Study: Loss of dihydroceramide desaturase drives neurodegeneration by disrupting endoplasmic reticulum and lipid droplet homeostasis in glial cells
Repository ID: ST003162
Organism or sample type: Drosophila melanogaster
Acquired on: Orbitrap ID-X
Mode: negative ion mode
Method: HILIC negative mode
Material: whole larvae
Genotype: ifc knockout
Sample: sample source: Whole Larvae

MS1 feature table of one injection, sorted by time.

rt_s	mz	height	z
359	154.065	4.4e4	1
359	411.166	3.1e4	1
359	88.042	2.1e4	-
359	172.063	1.2e4	-
359	89.044	8.1e4	-
359	176.044	5.1e4	1
359	331.113	2.0e4	-
359	365.051	1.3e4	-
360	76.970	4.4e4	-
360	102.056	8.0e4	-
360	116.072	4.7e4	-
360	98.025	3.4e4	-
360	99.020	5.8e4	-
360	91.030	4.9e4	-
360	256.096	1.5e4	-
361	130.087	1.1e5	-
361	180.067	8.1e4	1
361	102.056	7.8e4	-
361	346.056	6.5e4	-
361	113.024	5.9e4	-
361	167.021	3.2e4	-
361	71.014	3.0e4	-
361	103.040	2.7e4	-
361	215.033	1.6e4	-
361	194.082	1.4e4	-
361	175.025	1.3e4	-
361	154.947	1.3e4	-
361	131.046	3.7e4	-
362	112.052	4.6e4	1
362	83.025	4.0e4	-
362	411.166	1.5e4	1
362	145.062	7.4e4	-
363	113.024	3.5e4	-
363	247.094	1.5e4	-
363	189.052	1.3e4	-
363	130.041	1.3e4	-
364	90.010	3.3e4	-
364	98.025	3.0e4	-
364	173.009	1.2e4	-
366	130.087	9.3e4	-
366	966.949	1.2e4	2
367	78.959	4.0e4	-
367	124.007	1.5e4	-
367	175.025	1.4e4	-
367	817.175	1.2e4	1
368	145.058	4.0e4	-
368	145.057	1.4e4	-
369	196.062	8.0e4	-
369	313.113	1.6e4	-
369	114.020	5.4e4	-
369	76.970	3.9e4	-
369	167.044	3.7e4	-
370	808.174	9.0e4	1
370	540.056	4.4e4	1
370	387.128	4.3e4	1
370	663.105	4.1e4	1
370	487.178	2.6e4	-
370	339.057	2.4e4	-
370	559.143	1.5e4	1
370	160.061	1.5e4	-
370	794.159	1.3e4	-
370	834.119	8.1e4	1
370	103.040	3.5e4	-
370	82.030	1.8e4	-
371	141.021	5.0e4	-
371	387.129	4.8e4	-
371	101.072	2.7e4	-
371	173.093	2.6e4	-
371	559.143	2.5e4	1
371	109.041	2.2e4	-
371	365.002	1.6e4	-
371	130.041	1.5e4	-
371	113.036	1.6e5	-
371	152.996	3.9e4	-
371	281.249	1.5e4	-
372	116.072	4.8e4	-
372	488.179	1.4e4	-
373	146.059	5.6e4	-
373	76.970	4.5e4	-
373	125.900	1.5e4	-
373	154.027	1.1e4	-
373	180.067	7.8e4	-
373	112.052	5.6e4	-
373	167.021	3.3e4	-
373	346.056	1.7e4	-
374	317.075	5.2e4	1
374	171.010	5.2e4	1
374	99.020	4.6e4	1
374	515.036	4.5e4	-
374	90.010	3.5e4	-
374	173.488	3.2e4	-
374	343.113	3.0e4	-
374	171.012	2.9e4	1
374	112.986	1.8e4	-
374	357.104	1.5e4	-
374	557.232	1.2e4	-
375	319.043	1.4e5	1
375	130.087	1.1e5	-
375	91.022	1.0e5	-
375	202.079	9.7e4	-
375	344.023	5.8e4	1
375	685.139	5.7e4	1
375	83.025	5.0e4	-
375	201.017	4.6e4	-
375	515.034	4.0e4	-
375	119.025	4.0e4	-
375	173.489	3.4e4	-
375	473.162	2.5e4	-
375	304.056	2.5e4	-
375	496.180	2.1e4	-
375	317.028	1.8e4	-
375	384.114	1.8e4	-
375	243.028	1.7e4	-
375	401.130	1.7e4	-
375	339.057	1.6e4	-
375	217.083	1.3e4	-
375	133.041	1.3e4	-
375	141.021	5.6e4	1
375	116.072	5.1e4	-
375	171.011	4.5e4	1
375	526.087	2.7e4	1
375	495.044	1.4e4	-
375	99.020	5.9e4	1
375	855.243	1.9e4	-
375	88.041	1.5e4	-
375	171.014	1.4e4	-
376	868.206	1.2e4	-
377	696.192	3.9e4	1
377	683.227	2.2e4	1
377	473.164	1.3e4	-
377	103.040	1.6e5	1
377	354.072	8.0e4	-
377	302.057	5.4e4	-
377	696.190	4.3e4	1
377	526.089	2.6e4	-
378	178.051	1.0e5	-
378	489.148	6.2e4	1
378	227.115	4.1e4	-
378	171.002	2.3e4	-
378	102.028	1.9e4	-
378	323.028	6.9e4	-
378	328.128	6.4e4	-
378	489.147	6.2e4	-
378	502.111	3.8e4	-
378	670.247	2.2e4	-
378	384.115	1.9e4	-
378	169.012	1.2e4	-
378	537.138	1.2e4	-
379	85.030	8.5e4	1
379	672.215	4.7e4	1
379	524.176	1.7e4	1
379	114.056	1.6e5	-
379	183.062	1.9e4	-
379	855.282	1.2e4	-
380	122.985	5.1e4	-
380	145.016	2.3e4	-
380	548.192	1.3e4	-
380	103.040	1.4e5	-
380	147.035	1.9e4	-
380	152.012	1.6e4	-
380	147.033	8.5e4	-
380	95.962	4.2e4	-
380	98.974	1.4e4	-
381	280.036	1.3e5	1
381	168.043	1.1e5	-
381	300.049	4.4e4	-
381	225.065	3.4e4	1
381	242.080	2.4e4	-
381	707.243	2.2e4	-
381	287.102	2.0e4	-
381	168.991	1.7e4	-
381	200.069	1.4e4	-
381	147.038	1.4e4	-
381	147.043	1.3e4	-
381	537.141	1.2e4	-
381	99.020	5.4e4	-
381	548.193	2.0e4	1
382	91.022	9.0e4	-
383	112.052	4.8e4	-
383	95.962	3.8e4	-
383	183.062	1.6e4	-
383	90.010	3.3e4	-
383	130.041	1.4e4	-
384	91.030	4.2e4	-
385	114.056	1.4e5	-
386	91.022	8.8e4	-
386	141.021	5.0e4	-
386	179.056	4.3e4	-
386	131.035	1.5e4	-
386	99.020	5.9e4	-
386	91.030	4.7e4	-
386	113.024	3.5e4	-
387	130.087	8.1e4	-
387	133.014	3.6e4	-
387	73.029	2.6e4	-
387	83.014	2.1e4	-
387	260.059	1.3e4	-
387	141.021	5.1e4	-
387	489.147	3.2e4	1
387	683.225	2.1e4	-
